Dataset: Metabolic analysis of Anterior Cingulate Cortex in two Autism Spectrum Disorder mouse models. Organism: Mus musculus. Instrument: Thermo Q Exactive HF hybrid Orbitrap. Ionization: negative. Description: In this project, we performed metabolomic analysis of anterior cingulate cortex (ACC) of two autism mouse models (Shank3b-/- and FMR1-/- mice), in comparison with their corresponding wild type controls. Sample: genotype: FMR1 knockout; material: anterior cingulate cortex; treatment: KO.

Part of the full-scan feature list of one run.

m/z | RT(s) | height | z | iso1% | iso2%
242.8505 | 720 | 2.4e5 | - | - | -
202.9495 | 720 | 1.6e5 | - | - | -
299.7769 | 720 | 1.2e5 | - | - | -
309.0379 | 720 | 1.2e5 | - | - | -
331.1924 | 720 | 1.0e5 | - | - | -
115.8979 | 720 | 4.1e5 | - | - | -
270.2080 | 720 | 3.0e5 | - | - | -
165.8378 | 720 | 1.1e5 | - | - | -
377.2010 | 721 | 6.2e5 | 1 | 21 | -
265.0307 | 721 | 4.1e5 | - | - | -
205.9428 | 721 | 2.8e5 | - | - | -
279.1277 | 721 | 1.2e5 | - | - | -
115.9447 | 721 | 3.4e5 | - | - | -
116.9527 | 721 | 1.6e5 | - | - | -
211.1346 | 721 | 1.3e5 | - | - | -
196.0265 | 721 | 2.0e5 | - | - | -
258.8652 | 722 | 1.2e5 | - | - | -
314.7853 | 722 | 1.0e5 | - | - | -
309.2079 | 722 | 1.1e5 | - | - | -
245.1763 | 722 | 2.6e5 | - | - | -
144.9238 | 722 | 1.1e5 | - | - | -
199.8515 | 723 | 3.1e5 | - | - | -
283.1920 | 723 | 2.6e5 | - | - | -
137.8923 | 723 | 1.1e5 | - | - | -
136.8921 | 723 | 9.1e5 | - | - | -
135.8952 | 723 | 3.4e5 | - | - | -
218.8527 | 723 | 2.5e5 | - | - | -
150.0239 | 723 | 1.8e5 | - | - | -
132.9006 | 723 | 1.6e5 | - | - | -
445.3678 | 723 | 1.4e5 | - | - | -
325.1487 | 724 | 4.4e5 | 1 | 22 | -
162.9345 | 724 | 1.9e5 | - | - | -
343.8841 | 724 | 1.1e5 | - | - | -
611.0143 | 724 | 2.9e5 | 1 | 33 | -
111.5484 | 724 | 2.1e5 | - | - | -
421.1436 | 724 | 1.8e5 | - | - | -
111.2974 | 725 | 7.3e5 | - | - | -
511.0884 | 725 | 6.7e5 | 1 | 34 | -
485.0921 | 725 | 6.3e5 | 1 | 30 | -
555.0953 | 725 | 4.1e5 | 1 | 41 | -
499.1773 | 725 | 3.6e5 | 1 | 29 | -
111.2999 | 725 | 3.2e5 | - | - | -
585.0175 | 725 | 3.0e5 | 1 | 43 | -
265.1086 | 725 | 2.9e5 | - | - | -
498.1804 | 725 | 2.4e5 | - | - | -
242.9620 | 725 | 2.3e5 | - | - | -
599.1032 | 725 | 2.0e5 | 1 | 46 | -
457.2051 | 725 | 2.0e5 | - | - | -
562.1263 | 725 | 2.0e5 | - | - | -
554.0986 | 725 | 1.7e5 | - | - | -
252.9289 | 725 | 1.5e5 | - | - | -
598.1068 | 725 | 1.5e5 | - | - | -
510.0921 | 725 | 1.5e5 | - | - | -
238.0378 | 725 | 1.4e5 | - | - | -
587.1925 | 725 | 1.3e5 | 1 | 39 | -
543.1844 | 725 | 1.3e5 | - | - | -
586.1949 | 725 | 1.1e5 | - | - | -
572.2641 | 725 | 1.0e5 | - | - | -
329.2341 | 725 | 2.6e5 | - | - | -
249.1171 | 725 | 2.6e5 | - | - | -
295.1921 | 725 | 1.0e5 | - | - | -
241.1814 | 726 | 4.6e5 | 1 | 14 | -
141.9290 | 726 | 8.5e5 | - | - | -
243.9586 | 726 | 7.5e5 | - | - | -
297.0479 | 726 | 3.0e5 | 1 | 23 | -
239.0341 | 726 | 1.2e5 | - | - | -
287.0388 | 727 | 1.8e5 | - | - | -
161.9360 | 727 | 1.0e6 | - | - | -
543.2976 | 727 | 3.4e5 | 1 | 34 | -
239.1270 | 727 | 2.2e5 | - | - | -
445.0268 | 727 | 2.2e5 | - | - | -
303.0568 | 727 | 1.2e5 | - | - | -
334.0841 | 728 | 3.3e5 | - | - | -
317.7799 | 728 | 2.2e5 | - | - | -
306.0459 | 728 | 1.3e6 | - | - | -
217.8544 | 728 | 1.0e6 | - | - | -
305.0495 | 728 | 9.4e5 | - | - | -
309.1715 | 728 | 7.3e5 | 1 | 19 | -
307.0423 | 728 | 7.3e5 | - | - | -
214.8599 | 728 | 4.9e5 | - | - | -
333.0864 | 728 | 2.9e5 | - | - | -
228.9464 | 728 | 2.9e5 | - | - | -
160.9727 | 728 | 1.2e5 | - | - | -
229.9429 | 728 | 9.5e5 | - | - | -
331.2498 | 728 | 2.5e5 | 1 | 25 | -
223.1345 | 728 | 1.2e5 | - | - | -
331.0459 | 728 | 1.1e5 | - | - | -
350.0527 | 728 | 1.1e5 | - | - | -
215.1657 | 729 | 1.9e5 | - | - | -
316.7797 | 729 | 5.6e5 | - | - | -
288.0352 | 729 | 2.2e5 | - | - | -
344.8804 | 729 | 1.3e5 | - | - | -
115.9156 | 729 | 1.2e5 | - | - | -
287.2235 | 729 | 9.1e5 | 1 | 19 | -
353.2341 | 729 | 4.2e5 | 1 | 24 | -
283.1017 | 729 | 3.0e5 | 1 | 18 | -
1165.7961 | 730 | 1.4e5 | - | - | -
230.9392 | 730 | 1.2e6 | - | - | -
1165.2949 | 730 | 2.3e5 | - | - | -
116.9070 | 730 | 1.6e5 | - | - | -
